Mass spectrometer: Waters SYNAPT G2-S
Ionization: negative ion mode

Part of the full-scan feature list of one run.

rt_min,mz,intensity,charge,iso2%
7.87,474.284,5.6e2,-,-
7.87,427.242,4.4e2,-,-
7.87,792.527,4.3e2,-,-
7.87,199.133,4.1e2,-,-
7.90,487.341,1.6e3,-,-
7.90,305.081,1.3e3,-,-
7.90,831.487,8.4e2,-,-
7.90,504.338,6.1e2,-,-
7.90,509.256,6.1e2,-,-
7.90,853.564,5.9e2,-,-
7.90,267.080,4.5e2,-,-
7.90,209.119,4.3e2,-,-
7.90,714.505,4.1e2,-,-
7.92,539.298,2.5e3,-,-
7.92,529.282,2.0e3,1,-
7.92,263.130,1.1e3,-,-
7.92,393.190,9.1e2,-,-
7.92,203.065,7.5e2,-,-
7.92,635.280,5.7e2,1,-
7.92,551.265,5.1e2,-,-
7.92,569.268,4.2e2,-,-
7.92,443.238,3.7e2,-,-
7.92,662.325,3.6e2,-,-
7.94,508.309,1.1e3,1,-
7.94,305.179,5.4e2,-,-
7.94,877.569,5.3e2,-,-
7.94,896.555,3.7e2,-,-
7.95,513.287,8.4e2,-,-
7.95,515.291,5.6e2,-,-
7.97,299.141,1.3e3,-,-
7.97,560.265,1.0e3,-,-
7.97,313.155,7.8e2,-,-
7.97,490.259,6.7e2,-,-
7.97,395.206,4.8e2,-,-
7.97,281.122,3.9e2,-,-
7.97,207.138,3.8e2,-,-
7.99,503.334,3.0e3,-,-
7.99,351.181,1.4e3,-,-
7.99,568.264,1.1e3,-,-
7.99,511.271,9.5e2,-,-
7.99,817.561,5.7e2,-,-
7.99,512.269,5.2e2,-,-
7.99,279.123,4.7e2,-,-
7.99,528.300,4.6e2,-,-
7.99,860.528,4.4e2,-,-
8.00,445.185,2.0e3,-,-
8.00,617.331,9.7e2,-,-
8.00,183.139,8.9e2,-,-
8.00,550.279,8.3e2,-,-
8.00,389.270,8.0e2,-,-
8.00,588.332,6.3e2,-,-
8.00,365.163,5.4e2,-,-
8.00,457.256,4.8e2,-,-
8.00,550.220,4.6e2,-,-
8.00,247.133,4.1e2,-,-
8.00,704.238,3.9e2,-,-
8.02,315.136,2.7e3,1,-
8.02,523.281,2.1e3,-,-
8.02,525.280,2.0e3,-,-
8.02,375.184,8.7e2,-,-
8.02,623.340,7.7e2,-,-
8.02,379.123,7.6e2,-,-
8.02,153.092,5.7e2,-,-
8.02,967.473,3.9e2,-,-
8.02,750.542,3.9e2,-,-
8.02,661.357,3.9e2,-,-
8.04,440.158,3.3e3,-,-
8.04,469.295,2.1e3,-,-
8.04,508.145,2.0e3,-,-
8.04,538.320,1.8e3,-,-
8.04,227.129,1.0e3,-,-
8.04,281.136,6.7e2,-,-
8.04,225.113,4.4e2,-,-
8.04,102.957,3.6e2,-,-
8.06,295.155,1.7e3,-,-
8.06,647.375,6.5e2,-,-
8.06,329.233,4.9e2,-,-
8.06,872.555,4.3e2,-,-
8.06,636.250,4.1e2,-,-
8.06,320.233,3.4e2,-,-
8.08,341.150,2.5e3,-,-
8.08,241.144,2.2e3,-,-
8.08,400.215,1.6e3,-,-
8.08,652.399,9.5e2,-,-
8.08,309.131,8.3e2,-,-
8.08,298.114,7.8e2,-,-
8.08,635.281,6.9e2,-,-
8.08,645.328,6.3e2,-,-
8.08,939.531,4.5e2,-,-
8.08,784.506,3.6e2,-,-
8.08,810.522,3.6e2,1,-
8.10,616.221,1.5e3,1,-
8.10,792.550,1.3e3,-,-
8.10,555.292,1.1e3,-,-
8.10,744.550,9.4e2,-,-
8.10,361.165,8.2e2,-,-
8.10,193.086,7.5e2,-,-
8.10,792.525,6.4e2,-,-
8.10,265.147,5.9e2,-,-
8.10,285.119,5.7e2,-,-
